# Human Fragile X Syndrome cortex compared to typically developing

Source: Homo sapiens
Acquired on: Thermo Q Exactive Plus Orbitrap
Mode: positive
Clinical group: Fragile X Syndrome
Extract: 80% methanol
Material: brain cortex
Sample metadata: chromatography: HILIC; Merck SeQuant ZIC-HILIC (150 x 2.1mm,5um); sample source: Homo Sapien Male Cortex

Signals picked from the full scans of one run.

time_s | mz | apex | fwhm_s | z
395 | 270.145 | 3.5e5 | 29 | -
395 | 119.084 | 2.2e5 | 14 | -
395 | 72.083 | 1.5e5 | 14 | -
395 | 273.048 | 1.2e5 | 16 | -
395 | 374.213 | 1.2e5 | 13 | -
395 | 397.256 | 7.9e4 | 23 | -
395 | 158.045 | 7.8e4 | 17 | -
395 | 170.085 | 6.7e4 | 9 | -
395 | 251.054 | 6.0e4 | 39 | -
396 | 254.653 | 3.1e5 | 26 | -
396 | 245.082 | 2.6e5 | 26 | -
396 | 269.111 | 2.4e5 | 26 | -
396 | 479.089 | 2.3e5 | 13 | -
396 | 221.113 | 1.7e5 | 25 | -
396 | 212.979 | 1.2e5 | 16 | -
396 | 147.047 | 1.0e5 | 13 | -
396 | 128.107 | 8.1e4 | 36 | -
396 | 314.083 | 7.1e4 | 19 | -
396 | 234.097 | 7.1e4 | 20 | -
396 | 303.095 | 6.8e4 | 13 | -
396 | 214.127 | 6.8e4 | 38 | -
396 | 298.161 | 6.8e4 | 13 | -
396 | 286.238 | 5.7e4 | 48 | -
396 | 203.053 | 5.4e4 | 19 | -
398 | 197.005 | 3.3e5 | 17 | -
398 | 117.068 | 2.8e5 | 7 | -
398 | 246.108 | 2.2e5 | 16 | -
398 | 327.056 | 2.1e5 | 13 | -
398 | 856.442 | 1.2e5 | 14 | -
398 | 190.997 | 1.1e5 | 14 | -
398 | 358.161 | 1.0e5 | 30 | -
398 | 258.128 | 6.1e4 | 19 | -
398 | 409.168 | 5.7e4 | 10 | -
399 | 116.066 | 6.3e5 | 10 | -
399 | 247.129 | 5.5e5 | 30 | -
399 | 271.143 | 1.4e5 | 30 | -
399 | 638.300 | 1.3e5 | 7 | -
399 | 83.050 | 8.4e4 | 45 | -
399 | 219.174 | 5.7e4 | 22 | -
401 | 119.086 | 5.8e5 | 98 | -
401 | 166.072 | 4.7e5 | 20 | -
401 | 638.799 | 2.1e5 | 26 | 2
401 | 747.633 | 9.3e4 | 12 | -
401 | 188.054 | 7.2e4 | 13 | -
401 | 270.169 | 6.4e4 | 35 | -
402 | 90.092 | 4.1e5 | 23 | -
402 | 638.549 | 2.2e5 | 33 | 2
402 | 155.010 | 1.9e5 | 17 | -
402 | 281.113 | 1.7e5 | 26 | -
402 | 215.139 | 1.6e5 | 45 | -
402 | 183.186 | 1.0e5 | 16 | -
402 | 852.059 | 9.0e4 | 19 | -
404 | 187.071 | 1.4e5 | 13 | -
404 | 146.081 | 1.4e5 | 26 | -
404 | 198.974 | 1.4e5 | 17 | -
404 | 236.073 | 1.3e5 | 26 | -
404 | 171.100 | 1.3e5 | 84 | -
404 | 747.799 | 9.1e4 | 13 | -
405 | 116.064 | 3.6e5 | 13 | -
405 | 116.061 | 3.0e5 | 22 | -
405 | 176.128 | 2.5e5 | 19 | -
405 | 245.150 | 1.1e5 | 13 | -
405 | 219.080 | 9.7e4 | 14 | -
405 | 111.056 | 6.0e4 | 6 | -
406 | 116.057 | 5.3e5 | 10 | -
406 | 160.035 | 3.1e5 | 22 | -
406 | 242.158 | 1.5e5 | 20 | -
406 | 517.168 | 8.1e4 | 20 | -
406 | 133.101 | 7.1e4 | 103 | -
408 | 198.089 | 6.0e5 | 22 | -
408 | 261.144 | 1.8e5 | 58 | -
408 | 116.053 | 1.4e5 | 20 | -
408 | 116.092 | 1.1e5 | 16 | -
408 | 135.030 | 8.7e4 | 16 | -
408 | 126.092 | 8.6e4 | 26 | -
409 | 116.079 | 3.4e5 | 23 | -
409 | 589.172 | 2.7e5 | 16 | 1
409 | 146.092 | 2.0e5 | 19 | -
409 | 368.166 | 1.7e5 | 9 | -
409 | 116.048 | 1.1e5 | 13 | -
409 | 105.074 | 4.4e4 | 7 | -
411 | 138.053 | 2.4e5 | 22 | -
411 | 124.059 | 1.1e5 | 124 | -
411 | 125.108 | 1.1e5 | 96 | -
411 | 153.054 | 9.2e4 | 14 | -
411 | 132.089 | 8.8e4 | 91 | -
412 | 98.060 | 1.5e5 | 23 | -
412 | 932.477 | 1.1e5 | 24 | -
412 | 71.063 | 1.1e5 | 23 | -
412 | 142.086 | 1.0e5 | 76 | -
412 | 79.042 | 9.5e4 | 36 | -
414 | 215.154 | 5.3e5 | 10 | -
414 | 144.982 | 4.0e5 | 6 | -
414 | 279.093 | 3.8e5 | 6 | -
414 | 233.149 | 2.3e5 | 20 | -
414 | 109.076 | 2.0e5 | 48 | -
414 | 290.160 | 1.7e5 | 24 | -
414 | 211.105 | 1.7e5 | 17 | -
414 | 300.155 | 1.3e5 | 27 | -
414 | 341.182 | 1.2e5 | 35 | -
414 | 96.069 | 1.1e5 | 12 | -
414 | 159.100 | 1.1e5 | 14 | -
414 | 143.118 | 7.2e4 | 17 | -
414 | 183.149 | 6.8e4 | 13 | -
415 | 126.103 | 3.3e5 | 19 | -
415 | 230.158 | 1.6e5 | 19 | -
415 | 434.177 | 1.1e5 | 9 | -
415 | 220.093 | 9.8e4 | 17 | -
415 | 851.061 | 9.7e4 | 9 | -
415 | 183.074 | 8.3e4 | 24 | -
417 | 212.212 | 2.7e5 | 87 | -
417 | 95.061 | 2.2e5 | 26 | -
417 | 116.112 | 2.2e5 | 23 | -
417 | 327.158 | 2.2e5 | 24 | -
417 | 171.090 | 1.6e5 | 24 | -
417 | 172.133 | 1.3e5 | 40 | -
417 | 172.096 | 7.3e4 | 19 | -
418 | 116.063 | 5.3e5 | 10 | -
418 | 116.080 | 2.9e5 | 13 | -
418 | 288.191 | 1.4e5 | 20 | -
418 | 319.113 | 1.3e5 | 27 | -
418 | 157.097 | 1.3e5 | 42 | -
418 | 151.097 | 1.2e5 | 68 | -
418 | 165.049 | 1.2e5 | 23 | -
418 | 120.102 | 7.5e4 | 35 | -
419 | 146.165 | 5.9e5 | 111 | -
419 | 184.181 | 4.0e5 | 176 | -
419 | 204.063 | 2.1e5 | 16 | -
419 | 118.123 | 1.3e5 | 29 | -
419 | 219.134 | 1.1e5 | 17 | -
419 | 242.019 | 1.0e5 | 19 | -
419 | 83.086 | 6.0e4 | 54 | -
421 | 226.045 | 6.1e5 | 22 | 1
421 | 118.065 | 4.8e5 | 20 | -
421 | 218.114 | 3.0e5 | 20 | -
421 | 129.139 | 3.0e5 | 126 | -
421 | 240.095 | 2.0e5 | 14 | -
421 | 230.113 | 1.9e5 | 20 | -
421 | 253.129 | 1.5e5 | 22 | -
421 | 103.055 | 1.4e5 | 19 | -
421 | 274.076 | 1.1e5 | 10 | -
421 | 97.992 | 1.1e5 | 74 | -
421 | 115.050 | 9.6e4 | 14 | -
421 | 89.071 | 8.4e4 | 59 | -
421 | 188.130 | 7.8e4 | 14 | -
421 | 277.199 | 7.5e4 | 13 | -
421 | 208.097 | 7.2e4 | 9 | -
421 | 500.187 | 6.8e4 | 6 | -
421 | 232.170 | 5.4e4 | 7 | -
422 | 162.104 | 4.1e5 | 19 | -
422 | 121.065 | 3.1e5 | 17 | -
422 | 137.060 | 1.4e5 | 17 | -
422 | 143.081 | 1.3e5 | 25 | -
422 | 201.087 | 1.2e5 | 19 | -
422 | 245.077 | 1.2e5 | 19 | -
422 | 235.129 | 9.6e4 | 9 | -
422 | 301.151 | 9.0e4 | 39 | -
424 | 119.086 | 6.0e5 | 7 | -
424 | 159.149 | 2.2e5 | 121 | -
424 | 252.095 | 1.4e5 | 20 | -
424 | 193.095 | 1.2e5 | 42 | -
424 | 193.134 | 6.7e4 | 51 | -
425 | 217.155 | 5.0e5 | 20 | -
425 | 224.059 | 4.4e5 | 16 | -
425 | 279.047 | 3.7e5 | 26 | -
425 | 161.092 | 3.6e5 | 16 | -
425 | 199.069 | 2.9e5 | 25 | -
425 | 261.090 | 1.6e5 | 20 | -
425 | 162.098 | 1.4e5 | 19 | -
425 | 182.075 | 1.2e5 | 9 | -
425 | 124.039 | 1.1e5 | 16 | -
425 | 133.061 | 1.0e5 | 13 | -
425 | 246.040 | 1.0e5 | 17 | -
425 | 234.650 | 1.0e5 | 14 | -
425 | 109.065 | 9.5e4 | 12 | -
425 | 200.103 | 9.4e4 | 23 | -
425 | 417.377 | 9.0e4 | 54 | -
425 | 190.144 | 7.6e4 | 16 | -
425 | 95.086 | 7.0e4 | 45 | -
425 | 186.113 | 6.4e4 | 13 | -
427 | 307.065 | 5.4e5 | 17 | -
427 | 323.039 | 2.6e5 | 16 | -
427 | 393.095 | 2.1e5 | 14 | -
427 | 747.634 | 9.9e4 | 9 | -
427 | 224.113 | 9.7e4 | 42 | -
427 | 252.048 | 8.9e4 | 19 | -
427 | 582.200 | 7.9e4 | 9 | -
427 | 183.149 | 6.5e4 | 14 | -
427 | 188.176 | 6.3e4 | 41 | -
428 | 136.062 | 3.3e5 | 26 | -
428 | 144.065 | 2.3e5 | 23 | -
428 | 162.126 | 1.8e5 | 17 | -
428 | 407.110 | 1.5e5 | 16 | -
428 | 226.080 | 1.5e5 | 44 | -
428 | 162.094 | 1.0e5 | 17 | -
428 | 199.624 | 1.0e5 | 10 | -
428 | 428.275 | 7.5e4 | 39 | -
428 | 211.200 | 7.0e4 | 10 | -
428 | 134.118 | 6.8e4 | 39 | -
430 | 102.092 | 4.6e5 | 20 | -
430 | 416.373 | 3.2e5 | 59 | -
430 | 186.076 | 2.4e5 | 25 | -
430 | 201.123 | 2.3e5 | 23 | -
430 | 270.106 | 1.7e5 | 23 | -
430 | 932.646 | 1.1e5 | 19 | -
430 | 192.087 | 7.4e4 | 10 | -
430 | 347.205 | 6.9e4 | 10 | -
430 | 200.128 | 5.8e4 | 6 | -
431 | 248.124 | 4.2e5 | 30 | -
431 | 177.087 | 3.6e5 | 29 | -
431 | 285.083 | 3.3e5 | 17 | -
431 | 284.135 | 2.2e5 | 25 | -
431 | 103.039 | 1.7e5 | 14 | -
431 | 164.057 | 1.4e5 | 43 | -
431 | 107.071 | 8.3e4 | 126 | -
431 | 244.112 | 7.2e4 | 28 | -
431 | 114.128 | 7.0e4 | 39 | -
431 | 125.108 | 6.5e4 | 41 | -
431 | 139.050 | 5.6e4 | 7 | -
431 | 168.066 | 5.3e4 | 10 | -
432 | 119.086 | 6.0e5 | 12 | -
432 | 213.123 | 5.9e5 | 27 | -
432 | 229.079 | 9.9e4 | 29 | -
432 | 596.215 | 7.9e4 | 12 | -
432 | 308.068 | 7.5e4 | 12 | -
432 | 175.096 | 7.1e4 | 12 | -
432 | 124.041 | 6.8e4 | 42 | -
432 | 73.085 | 5.8e4 | 35 | -
434 | 163.110 | 4.3e5 | 17 | -
434 | 330.141 | 1.1e5 | 17 | -
434 | 112.076 | 7.7e4 | 38 | -
434 | 358.172 | 6.6e4 | 16 | -
434 | 193.122 | 5.7e4 | 39 | -
434 | 175.131 | 5.7e4 | 32 | -
434 | 136.084 | 4.9e4 | 35 | -
435 | 207.098 | 2.1e5 | 33 | -
435 | 162.124 | 2.1e5 | 14 | -
435 | 197.090 | 1.5e5 | 14 | -
435 | 128.954 | 1.4e5 | 25 | -
435 | 162.179 | 1.1e5 | 17 | -
435 | 165.139 | 5.8e4 | 16 | -
435 | 85.029 | 5.2e4 | 16 | -
437 | 175.108 | 6.4e5 | 16 | -
437 | 114.092 | 6.4e5 | 81 | -
437 | 100.112 | 6.0e5 | 226 | -
437 | 144.102 | 1.5e5 | 20 | -
437 | 149.027 | 1.4e5 | 17 | -
437 | 195.074 | 1.2e5 | 25 | -
437 | 214.127 | 9.1e4 | 20 | -
437 | 324.217 | 7.4e4 | 33 | -
437 | 387.124 | 6.1e4 | 13 | -
437 | 174.089 | 5.9e4 | 12 | -
437 | 286.958 | 5.5e4 | 36 | -
437 | 133.032 | 5.2e4 | 10 | -
438 | 148.043 | 4.3e5 | 20 | -
438 | 384.179 | 1.2e5 | 19 | -
438 | 181.009 | 1.0e5 | 20 | -
438 | 747.466 | 7.3e4 | 23 | -
438 | 72.045 | 6.5e4 | 32 | -
438 | 176.128 | 6.1e4 | 14 | -
438 | 156.158 | 6.0e4 | 12 | -
438 | 472.240 | 5.5e4 | 15 | -
440 | 243.109 | 6.2e5 | 26 | -
440 | 666.132 | 3.3e5 | 26 | 1
440 | 131.118 | 9.4e4 | 59 | -
440 | 132.011 | 6.7e4 | 13 | -
440 | 256.263 | 5.5e4 | 22 | -
440 | 688.113 | 5.3e4 | 25 | -
441 | 119.086 | 4.9e5 | 7 | -
441 | 188.035 | 1.8e5 | 16 | -
441 | 116.107 | 1.2e5 | 49 | -
441 | 247.165 | 1.1e5 | 17 | -
441 | 156.102 | 8.7e4 | 23 | -
441 | 243.098 | 8.1e4 | 19 | -
441 | 380.112 | 6.6e4 | 19 | -
441 | 142.086 | 5.7e4 | 38 | -
441 | 246.108 | 5.3e4 | 16 | -
443 | 279.119 | 5.4e5 | 17 | -
443 | 289.139 | 7.9e4 | 12 | -
443 | 233.059 | 6.9e4 | 10 | -
443 | 273.156 | 5.7e4 | 20 | -
444 | 144.982 | 5.3e5 | 6 | -
444 | 246.181 | 3.2e5 | 23 | -
444 | 146.980 | 2.1e5 | 6 | -
444 | 276.144 | 2.0e5 | 20 | 1
444 | 293.063 | 1.1e5 | 20 | -
444 | 130.086 | 7.5e4 | 54 | -
444 | 334.140 | 6.2e4 | 17 | -
444 | 188.130 | 6.2e4 | 28 | -
444 | 243.186 | 5.0e4 | 12 | -
445 | 75.100 | 2.3e5 | 87 | -
445 | 291.022 | 1.6e5 | 20 | -
445 | 261.108 | 8.4e4 | 16 | -
445 | 142.123 | 7.9e4 | 54 | -
445 | 574.094 | 6.6e4 | 19 | -
445 | 284.961 | 6.2e4 | 41 | -
447 | 344.090 | 6.9e4 | 17 | -
447 | 110.060 | 4.1e4 | 13 | -
448 | 299.171 | 4.1e5 | 17 | 1
448 | 173.021 | 1.7e5 | 16 | -
448 | 265.085 | 9.2e4 | 22 | -
448 | 180.087 | 7.6e4 | 16 | -
448 | 155.011 | 6.9e4 | 13 | -
448 | 414.190 | 5.9e4 | 7 | -
448 | 84.012 | 5.2e4 | 25 | -
448 | 420.332 | 3.7e4 | 10 | -
448 | 260.124 | 3.3e4 | 7 | -
450 | 269.040 | 5.2e5 | 15 | 1
450 | 270.120 | 3.5e5 | 20 | -
450 | 160.060 | 1.1e5 | 20 | -
450 | 802.913 | 7.1e4 | 23 | -
450 | 285.013 | 5.7e4 | 12 | -
450 | 163.075 | 4.3e4 | 10 | -
451 | 147.076 | 2.1e5 | 23 | -
451 | 259.092 | 1.8e5 | 16 | -
451 | 322.107 | 1.7e5 | 19 | -
451 | 690.279 | 7.5e4 | 10 | -
451 | 114.055 | 7.3e4 | 35 | -
451 | 212.104 | 6.5e4 | 15 | -
451 | 162.076 | 5.2e4 | 16 | -
451 | 183.149 | 5.1e4 | 19 | -
451 | 292.116 | 4.8e4 | 6 | -
451 | 304.150 | 4.2e4 | 16 | -
453 | 169.058 | 1.1e5 | 17 | -
453 | 747.633 | 9.9e4 | 20 | -
453 | 168.077 | 6.8e4 | 19 | -
453 | 222.998 | 6.1e4 | 16 | -
453 | 339.264 | 4.3e4 | 12 | -
453 | 124.112 | 4.0e4 | 12 | -
454 | 119.086 | 5.3e5 | 16 | -
454 | 406.132 | 2.0e5 | 19 | -
454 | 218.048 | 1.6e5 | 20 | -
454 | 304.096 | 1.5e5 | 19 | -
454 | 100.022 | 8.8e4 | 23 | -
454 | 105.001 | 7.8e4 | 17 | -
454 | 271.143 | 6.8e4 | 22 | -
454 | 74.098 | 6.2e4 | 13 | -
454 | 292.025 | 6.0e4 | 13 | -
454 | 422.106 | 4.9e4 | 10 | -
454 | 313.176 | 3.7e4 | 17 | -
456 | 276.051 | 4.3e5 | 16 | -
456 | 234.108 | 2.0e5 | 32 | -
456 | 256.090 | 1.5e5 | 23 | -
456 | 220.064 | 1.3e5 | 19 | -
456 | 187.108 | 1.3e5 | 22 | -
456 | 201.016 | 1.3e5 | 16 | -
456 | 76.022 | 1.1e5 | 22 | -
456 | 300.165 | 6.9e4 | 17 | -
456 | 297.117 | 6.3e4 | 16 | -
456 | 165.991 | 5.6e4 | 13 | -
456 | 302.182 | 4.6e4 | 10 | -
456 | 109.102 | 3.9e4 | 15 | -
457 | 351.158 | 1.7e5 | 19 | -
457 | 185.053 | 1.4e5 | 19 | -
457 | 236.059 | 6.3e4 | 10 | -
457 | 815.508 | 5.8e4 | 22 | -
457 | 158.083 | 5.6e4 | 7 | -
457 | 109.076 | 5.2e4 | 19 | -
457 | 298.033 | 4.3e4 | 9 | -
459 | 248.113 | 1.3e5 | 16 | -
459 | 747.802 | 1.3e5 | 16 | -
459 | 187.071 | 1.2e5 | 23 | -
459 | 212.106 | 7.8e4 | 17 | -
459 | 218.973 | 7.7e4 | 20 | -
459 | 251.054 | 5.4e4 | 20 | -
459 | 101.071 | 3.9e4 | 16 | -
460 | 260.172 | 4.7e5 | 26 | -
460 | 275.135 | 2.4e5 | 22 | -
460 | 237.135 | 7.6e4 | 13 | -
460 | 241.180 | 5.6e4 | 38 | -
460 | 246.082 | 5.3e4 | 9 | -
460 | 118.091 | 4.4e4 | 10 | -
461 | 213.084 | 2.0e5 | 16 | -
461 | 186.087 | 1.1e5 | 22 | -
461 | 690.432 | 1.0e5 | 7 | -
461 | 221.042 | 9.8e4 | 15 | -
461 | 212.064 | 8.5e4 | 13 | -
461 | 309.042 | 8.4e4 | 13 | -
461 | 346.124 | 8.3e4 | 16 | -
461 | 255.095 | 7.6e4 | 19 | -
461 | 362.101 | 7.2e4 | 19 | -
461 | 257.124 | 5.1e4 | 19 | -
461 | 219.098 | 4.7e4 | 13 | -
461 | 83.015 | 4.3e4 | 19 | -
463 | 230.113 | 3.5e5 | 20 | -
463 | 163.071 | 1.8e5 | 20 | -
463 | 249.037 | 9.9e4 | 16 | -
463 | 214.071 | 9.9e4 | 15 | -
463 | 332.117 | 8.1e4 | 9 | -
463 | 116.062 | 6.3e4 | 25 | -
463 | 160.043 | 5.9e4 | 19 | -
463 | 330.058 | 5.9e4 | 13 | -
463 | 101.116 | 5.1e4 | 7 | -
464 | 119.086 | 6.1e5 | 6 | -
464 | 314.084 | 2.6e5 | 17 | -
464 | 192.087 | 2.3e5 | 17 | -
464 | 204.098 | 1.7e5 | 31 | -
464 | 150.113 | 6.8e4 | 19 | -
464 | 231.098 | 5.3e4 | 19 | -
466 | 90.055 | 5.1e5 | 6 | -
